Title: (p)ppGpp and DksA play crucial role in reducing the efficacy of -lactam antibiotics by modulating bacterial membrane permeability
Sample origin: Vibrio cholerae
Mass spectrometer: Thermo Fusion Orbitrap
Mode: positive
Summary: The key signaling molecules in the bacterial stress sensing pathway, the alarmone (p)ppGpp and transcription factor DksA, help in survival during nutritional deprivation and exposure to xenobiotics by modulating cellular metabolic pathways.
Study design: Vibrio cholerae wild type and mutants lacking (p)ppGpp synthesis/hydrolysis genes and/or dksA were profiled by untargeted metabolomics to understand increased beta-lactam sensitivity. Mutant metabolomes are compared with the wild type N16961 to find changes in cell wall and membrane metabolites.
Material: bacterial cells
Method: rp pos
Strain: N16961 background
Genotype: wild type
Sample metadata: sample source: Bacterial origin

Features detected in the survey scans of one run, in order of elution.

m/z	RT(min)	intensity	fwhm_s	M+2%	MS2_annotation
348.1766	4.50	7.4e4	7	-	C14H26N3O7+
479.1873	4.53	3.4e5	5	-
501.1692	4.53	1.5e5	5	-
166.0863	4.56	4.6e6	5	-	C9H12NO2+
120.0810	4.56	6.7e5	5	-	C8H10N+
525.1829	4.59	5.1e4	7	-
163.9767	4.62	3.0e5	284	-
362.1923	4.68	5.5e4	7	-
648.2723	4.77	2.6e5	7	-
162.9914	4.77	6.8e4	23	-
255.0588	4.85	4.3e5	20	-
233.0769	4.85	1.8e5	20	-
250.1034	4.85	1.0e5	20	-
215.0663	4.85	8.7e4	20	-	C8H11N2O5+
354.0788	4.85	6.3e4	7	-
187.0714	4.85	5.0e4	23	-
260.1605	4.88	9.2e4	9	-
261.1445	4.88	6.9e4	12	-
220.1181	4.92	7.0e5	7	-	pantothenic acid, C9H17NO5 [M+H]+
242.1000	4.92	3.9e5	7	-
302.1963	4.92	3.3e5	7	-
217.1047	4.92	5.2e4	7	-
169.0497	4.94	3.3e5	5	-
243.1829	5.03	2.0e5	5	-
233.1496	5.03	1.3e5	7	-
326.1097	5.09	5.1e6	7	-
348.0915	5.09	4.9e5	7	-
152.0567	5.09	2.1e5	7	-
311.0988	5.18	2.9e6	7	-	C12H15N4O6+
719.3095	5.18	1.1e6	7	8
333.0807	5.18	6.8e5	7	-	C12H14N4NaO6+
137.0459	5.18	2.7e5	7	-
741.2917	5.18	1.1e5	5	-
379.1319	5.21	5.2e4	7	-
231.1703	5.24	8.9e4	7	-
365.6250	5.27	6.0e4	5	-
229.1547	5.30	1.9e5	11	-
298.0969	5.42	3.2e5	7	-	5'-methylthioadenosine, C11H15N5O3S [M+H]+
311.0987	5.42	8.8e4	7	-
293.1909	5.48	1.2e5	5	-
227.1755	5.54	8.5e4	7	-	C12H23N2O2+
231.1704	5.54	7.2e4	7	-
261.1309	5.54	6.2e4	7	-
239.1490	5.54	5.2e4	7	-
205.0973	5.57	9.2e5	7	-	Tryptophan, C11H12N2O2 [M+H]+
188.0707	5.57	3.0e5	7	-
362.1922	5.66	7.0e4	7	-	C15H28N3O7+
162.9914	5.66	6.7e4	27	-
174.0220	5.71	1.0e5	14	-
371.2169	5.83	5.3e5	7	-
556.3217	5.83	1.4e5	5	-
343.7079	5.83	1.3e5	7	-
300.1919	5.86	5.9e4	11	-
231.1704	5.89	2.5e5	5	-
162.9914	6.01	7.0e4	30	-
125.0390	6.01	6.8e4	287	-
786.1645	6.04	9.5e4	7	-
185.0808	6.07	1.5e5	16	-	C9H13O4+
207.0628	6.07	1.0e5	18	-	C9H12NaO4+
346.1975	6.10	1.1e6	7	-
305.1571	6.10	5.2e4	7	-
149.0026	6.51	2.0e5	323	-
665.3176	6.51	8.2e4	7	-
344.2280	6.57	6.8e4	7	-
349.1834	6.57	5.3e4	5	-
348.2134	6.66	1.6e5	7	-
377.2241	6.69	1.0e5	7	-
414.8971	6.72	5.1e5	7	-
621.8419	6.72	6.4e4	7	-
245.1860	6.78	3.1e5	7	-
328.2231	6.81	5.7e4	7	-
359.2289	6.99	1.3e5	7	-	C16H31N4O5+
238.0994	7.02	6.9e4	7	-	C13H16ClNO [M+H]+
360.2131	7.19	1.4e6	7	2	C16H30N3O6+
382.1949	7.19	5.1e4	7	-
443.7659	7.22	3.7e5	7	-
127.0754	7.22	5.6e4	44	-
318.1813	7.22	5.0e4	5	-
446.2609	7.28	1.4e5	5	-
432.2804	7.28	8.6e4	7	-
162.9914	7.43	7.4e4	191	-
139.1119	7.46	4.2e5	480	-	Isophorone, C9H14O [M+H]+
87.0806	7.46	1.7e5	145	-
239.0890	7.46	5.8e4	9	-
490.2695	7.52	9.4e4	5	-	C21H40N5O6S+
236.1129	7.55	7.4e4	7	-
241.0683	7.58	1.5e5	7	-
159.0653	7.58	5.9e4	7	-
231.1703	7.67	9.2e4	9	-	C11H23N2O3+
182.1903	7.70	1.2e5	9	-
183.0628	7.78	6.5e4	9	-
564.3591	7.78	6.0e4	5	-
111.0806	7.81	2.7e5	14	-	C7H11O+
374.2286	7.81	1.0e5	7	-
199.0941	7.84	2.8e5	11	-
177.1121	7.84	6.8e4	11	-
175.0358	7.90	8.1e4	16	-	C6H11N2S2+
197.0178	7.90	5.7e4	16	-
867.0537	8.05	7.0e4	7	-
487.2190	8.11	2.0e6	7	4	C24H31N4O7+
321.1309	8.11	1.7e5	11	-
693.7018	8.11	9.0e4	5	-
288.2533	8.11	5.6e4	12	-
299.1490	8.11	4.9e4	12	-
167.1061	8.14	5.4e4	37	-
142.1227	8.20	9.9e4	21	-	C8H16NO+
185.1149	8.26	8.9e5	9	-
163.1329	8.26	4.7e5	9	-
107.0704	8.26	7.5e4	11	-
304.2483	8.26	6.5e4	55	-
223.1304	8.29	1.3e5	9	-
103.0755	8.32	1.2e5	96	-
211.0941	8.35	1.9e5	7	-
469.2770	8.35	8.0e4	5	-
217.1435	8.35	5.1e4	9	-
570.3268	8.37	8.9e4	5	-
730.8506	8.37	8.3e4	7	-
171.1492	8.37	5.8e4	21	-
114.0915	8.40	7.1e5	480	-	C6H12NO+
116.9861	8.40	4.5e5	247	-
243.0877	8.40	1.0e5	5	-
217.0472	8.43	1.4e5	7	-
163.0390	8.43	7.8e4	9	-
197.0784	8.46	1.9e5	9	-
185.0573	8.46	8.0e4	7	-
163.0754	8.49	1.1e5	7	-
149.0122	8.52	1.8e5	161	-
132.9584	8.61	3.7e5	300	-
133.0347	8.61	2.0e5	202	-
79.0214	8.61	1.6e5	129	-
195.1377	8.64	6.4e4	7	-
213.1480	8.67	2.8e5	7	-
191.1067	8.67	1.7e5	11	-
213.1850	8.67	1.6e5	7	-
191.1040	8.67	1.5e5	7	-
214.0892	8.67	5.4e4	9	-
213.1096	8.70	1.3e7	7	1
191.1280	8.70	6.1e6	5	1	C9H19O4+
73.0286	8.70	1.2e6	5	-
208.1546	8.70	1.1e6	7	-	C9H22NO4+
423.2354	8.70	4.9e5	5	-
135.0651	8.70	3.2e5	5	-
275.0800	8.70	2.9e5	7	-
291.0523	8.70	1.8e5	7	-
759.1826	8.70	1.7e5	12	11
229.0839	8.70	1.7e5	7	-
163.1329	8.70	1.4e5	42	-
83.0857	8.70	9.1e4	39	-
145.1223	8.70	8.8e4	7	-
259.1024	8.70	7.2e4	5	-
101.0962	8.70	7.0e4	39	-
89.0598	8.70	6.2e4	9	-
211.1330	8.73	3.2e6	7	-	C12H19O3+
233.1150	8.73	1.7e6	7	-
139.0754	8.73	7.8e4	18	-
271.0941	8.76	2.9e5	7	-
249.1122	8.76	1.8e5	7	-	C14H17O4+
266.1387	8.76	1.4e5	7	-	C14H20NO4+
203.1067	8.76	7.7e4	7	-
225.1098	8.76	5.0e4	9	-
257.1359	8.79	2.1e5	7	-
252.1806	8.79	9.8e4	5	-	C11H26NO5+
235.1540	8.79	9.2e4	9	-
261.1097	8.82	7.0e4	11	-
239.1279	8.82	5.1e4	18	-
179.1067	8.85	7.9e4	7	-
117.0911	8.88	1.9e5	26	-
219.0991	8.88	8.6e4	7	-
183.0992	8.88	7.7e4	7	-
197.1172	8.88	7.4e4	7	-
237.1096	8.88	6.2e4	7	-
211.1693	8.91	1.2e5	11	-	C13H23O2+
246.2428	8.91	7.6e4	9	-
750.1883	8.93	2.5e5	7	-
227.1254	8.93	2.0e5	7	-
233.1512	8.93	1.9e5	11	-
772.1706	8.93	8.9e4	7	-
207.0992	8.93	8.6e4	7	-
205.1434	8.93	7.8e4	7	-
193.1587	8.96	2.5e5	9	-	C13H21O+
118.9791	8.96	1.2e5	322	-
275.0890	9.02	8.2e4	5	-
167.1067	9.02	7.7e4	21	-
307.0306	9.02	7.0e4	34	-
203.1067	9.02	6.5e4	11	-
301.1410	9.02	6.0e4	41	-
193.1587	9.11	3.6e5	9	-	C13H21O+
233.1512	9.11	2.5e5	7	-	C13H22NaO2+
279.1591	9.11	2.1e5	335	-	C16H23O4+
151.1118	9.11	5.4e4	56	-
245.0786	9.14	1.0e6	7	-
162.0762	9.14	6.1e5	44	-	C6H12NO4+
223.0965	9.14	3.6e5	5	-
177.0547	9.14	3.3e5	7	-
149.0234	9.14	1.1e5	9	-
97.1013	9.14	7.8e4	19	-
163.0390	9.14	5.4e4	9	-
297.2400	9.17	3.5e5	159	-	C16H34NaO3+
279.1203	9.17	5.7e4	7	-
268.1544	9.20	9.5e5	7	-
273.1098	9.20	6.7e5	7	-
191.1066	9.20	1.4e5	14	-	C12H15O2+
213.1461	9.20	1.2e5	9	-
213.0887	9.20	9.1e4	12	-
301.1046	9.23	1.8e5	7	-
283.1540	9.23	1.2e5	7	-
195.1015	9.23	9.1e4	9	-
197.1536	9.23	8.1e4	49	-
219.1355	9.23	7.4e4	14	-
209.1148	9.23	7.1e4	9	-
228.1959	9.26	1.6e6	7	-	C13H26NO2+
255.1593	9.26	1.3e6	7	-	C14H23O4+
277.1411	9.26	1.2e6	7	-	C14H22NaO4+
282.2040	9.26	8.7e5	7	-
272.1857	9.26	6.2e5	7	-	C14H26NO4+
250.1777	9.26	3.2e5	7	-
283.2244	9.26	1.9e5	152	-	C15H32NaO3+
482.3242	9.26	1.3e5	23	-
342.0654	9.26	6.9e4	62	-
158.1541	9.29	1.4e6	7	-	C9H20NO+
180.1359	9.29	3.1e5	7	-
247.1304	9.29	2.6e5	7	-
171.1380	9.29	1.4e5	9	-
193.1199	9.29	1.3e5	7	-
242.1751	9.29	1.2e5	11	-
253.0835	9.29	8.8e4	7	-
179.1431	9.29	8.7e4	11	-
455.4170	9.29	5.5e4	16	-
404.2070	9.32	1.4e6	7	-	C22H30NO6+
409.1624	9.32	1.4e6	7	-
387.1803	9.32	7.8e5	7	-	C22H27O6+
195.1380	9.32	1.6e5	9	-
217.1199	9.32	7.7e4	7	-
261.1460	9.32	6.5e4	9	-
223.1330	9.32	6.4e4	9	-
135.0805	9.32	5.8e4	7	-
353.6398	9.35	1.4e6	5	-
706.2719	9.35	5.4e5	5	-
136.0734	9.35	7.0e4	252	-
177.1274	9.35	5.7e4	11	-
271.1304	9.35	5.5e4	9	-
274.2742	9.38	2.8e6	5	-
179.1067	9.38	1.3e5	7	-
289.1410	9.38	8.3e4	7	-
341.8147	9.38	7.5e4	26	-
249.1487	9.38	7.1e4	14	-
267.1593	9.38	6.6e4	7	-
235.1693	9.40	1.8e5	9	-	C15H23O2+
223.1693	9.40	9.5e4	18	-
376.2597	9.43	5.2e7	7	3
398.2416	9.43	1.9e7	9	-
393.2863	9.43	1.8e7	9	-
773.4937	9.43	8.7e6	5	-
768.5381	9.43	4.7e6	5	-
395.2331	9.43	7.1e5	5	-
476.1842	9.43	5.7e5	5	-
449.3486	9.43	5.1e5	9	-
421.3173	9.43	4.4e5	9	-
444.2343	9.43	3.1e5	5	-
414.2154	9.43	2.3e5	7	-
207.6069	9.43	1.6e5	5	-
456.2000	9.43	1.5e5	5	-
466.2293	9.43	1.2e5	5	-
461.2153	9.43	1.1e5	7	-
225.1486	9.43	8.8e4	19	-
466.1554	9.43	8.4e4	5	-
465.3073	9.43	8.0e4	7	-
483.2190	9.43	7.1e4	7	-
796.5693	9.43	5.9e4	7	-
458.1973	9.43	5.5e4	7	-
456.3049	9.43	5.0e4	7	-
230.2479	9.46	1.8e5	5	-
463.3279	9.46	1.5e5	9	-
225.1962	9.46	8.0e4	9	-
241.1411	9.49	1.3e6	7	-	C11H22NaO4+
219.1591	9.49	5.4e5	7	-	C11H23O4+
173.1536	9.49	1.0e5	5	-
257.1148	9.49	7.4e4	10	-
235.1331	9.49	7.3e4	12	-
583.2552	9.49	6.7e4	7	-
87.0442	9.49	5.2e4	9	-
115.1118	9.49	5.0e4	9	-
311.1854	9.52	6.2e5	5	-
251.1279	9.52	5.5e5	7	-	C14H19O4+
273.1098	9.52	4.4e5	7	-
333.1673	9.52	3.8e5	5	-
415.3168	9.52	1.2e5	7	-
236.1857	9.52	8.9e4	7	-
211.1329	9.52	5.6e4	64	-	C12H19O3+
165.1274	9.52	5.2e4	23	-
317.1724	9.55	5.6e5	7	-
277.1799	9.55	2.2e5	7	-	C17H25O3+
449.1489	9.55	2.0e5	7	-
175.1118	9.55	1.2e5	10	-
321.1309	9.55	5.2e4	7	-
295.1905	9.58	3.8e5	5	-
432.2025	9.58	2.9e5	5	-
288.2898	9.58	2.8e5	11	-
410.2206	9.58	2.2e5	7	-
427.2472	9.58	2.0e5	5	-
217.1224	9.58	1.3e5	7	-	C14H17O2+
250.1187	9.58	6.9e4	5	-
304.3000	9.61	2.0e7	5	2	C21H38N [M]+
170.0964	9.61	1.1e5	7	-	C12H12N+
201.1250	9.61	1.0e5	12	-
267.1569	9.61	5.5e4	11	-
271.1304	9.64	1.1e5	9	-
201.1274	9.64	9.9e4	7	-
287.1407	9.64	7.9e4	5	-
249.1097	9.64	5.9e4	11	-
244.2635	9.64	5.4e4	9	-
437.1936	9.67	2.0e6	7	-
432.2382	9.67	1.9e6	7	-
415.2116	9.67	1.0e6	7	-
249.1849	9.67	6.6e5	9	-
149.0961	9.67	1.3e5	9	-
237.1488	9.67	6.9e4	7	-
181.1587	9.70	2.7e5	7	-
203.1406	9.70	1.1e5	7	-
233.1537	9.73	2.6e5	9	-	C15H21O2+
195.1016	9.73	2.5e5	7	-
273.1097	9.73	1.5e5	7	-
256.2271	9.73	9.3e4	7	-
293.1748	9.76	4.1e5	7	-	C17H25O4+
315.1566	9.76	4.1e5	7	-
239.1617	9.76	3.4e5	16	-
412.3210	9.76	3.2e5	7	-
242.2478	9.76	5.5e4	12	-
369.3112	9.78	7.2e5	7	-	C21H41N2O3+
228.1958	9.78	1.0e5	7	-
251.1266	9.78	8.9e4	11	-
237.1459	9.78	4.9e4	11	-
414.2364	9.81	7.4e5	5	-
392.2545	9.81	7.2e5	5	-	C21H34N3O4+
179.1431	9.81	5.8e5	7	-	C12H19O+
409.2810	9.81	3.1e5	5	-	C21H37N4O4+
256.2999	9.81	2.2e5	7	-
286.2741	9.81	6.7e4	7	-
921.1740	9.81	5.6e4	7	-
343.2957	9.84	1.7e6	7	-	Lauramidopropyl betaine, C19H38N2O3 [M+H]+
79.0214	9.84	2.4e5	221	-
164.9845	9.84	1.8e5	223	-
341.0608	9.84	1.0e5	7	-
319.0789	9.84	6.5e4	9	-
336.1054	9.84	5.3e4	5	-
184.0580	9.84	5.1e4	42	-
243.1355	9.87	8.9e4	7	-
253.1409	9.87	5.7e4	16	-
221.1512	9.90	6.4e5	5	-	C12H22NaO2+
261.1460	9.90	3.5e5	5	-
181.1587	9.90	2.4e5	9	-
372.2745	9.90	1.3e5	5	-
298.2433	9.90	7.8e4	62	-
203.1431	9.93	9.5e5	11	-	C14H19O+
199.1693	9.93	7.3e5	9	-	C12H23O2+
225.1249	9.93	3.4e5	11	-	C14H18NaO+
316.3210	9.93	1.1e5	12	-
185.1149	9.93	9.3e4	175	-
317.1411	9.93	5.5e4	214	-
332.3313	9.96	1.1e7	7	3	C23H42N [M]+
251.1642	9.96	4.0e5	7	-	C15H23O3+
623.5358	9.96	1.9e5	32	-	C37H71N2O5+
325.2713	9.96	1.7e5	9	-
287.2006	9.96	1.1e5	7	-
303.2894	9.96	9.7e4	9	-
634.4441	9.96	8.2e4	26	-
289.1410	9.96	7.3e4	7	-
320.3160	9.96	5.4e4	9	-
672.5256	9.96	5.1e4	9	-
296.2220	9.99	4.3e5	5	-
301.1773	9.99	4.2e5	5	-
299.1615	9.99	8.2e4	7	-
628.4993	9.99	7.6e4	9	-
209.1536	9.99	6.5e4	11	-
633.4548	9.99	5.9e4	9	-
247.1694	9.99	5.2e4	12	-
277.1799	10.02	7.2e5	7	-	C17H25O3+
369.2975	10.02	4.7e5	7	-
413.3239	10.02	4.2e5	9	-
457.3500	10.02	4.1e5	9	-
413.3371	10.02	4.0e5	5	-	C23H45N2O4+
391.3418	10.02	2.2e5	9	-
408.3684	10.02	2.2e5	9	-
540.4470	10.02	2.0e5	9	-
364.3421	10.02	1.8e5	7	-	C20H46NO4+
347.3156	10.02	1.6e5	9	-
545.4025	10.02	1.5e5	9	-
435.3681	10.02	1.4e5	9	-
584.4733	10.02	1.3e5	9	-
479.3943	10.02	1.1e5	9	-
257.1511	10.02	1.0e5	7	-
221.1172	10.02	9.2e4	7	-
589.4286	10.02	8.3e4	9	-
291.1957	10.02	7.9e4	9	-
523.4205	10.02	6.8e4	9	-
381.2612	10.02	5.4e4	9	-
513.3189	10.02	5.3e4	11	-
508.3399	10.02	5.1e4	11	-
235.1694	10.05	1.2e6	7	-
193.1587	10.05	9.5e5	12	-	C13H21O+
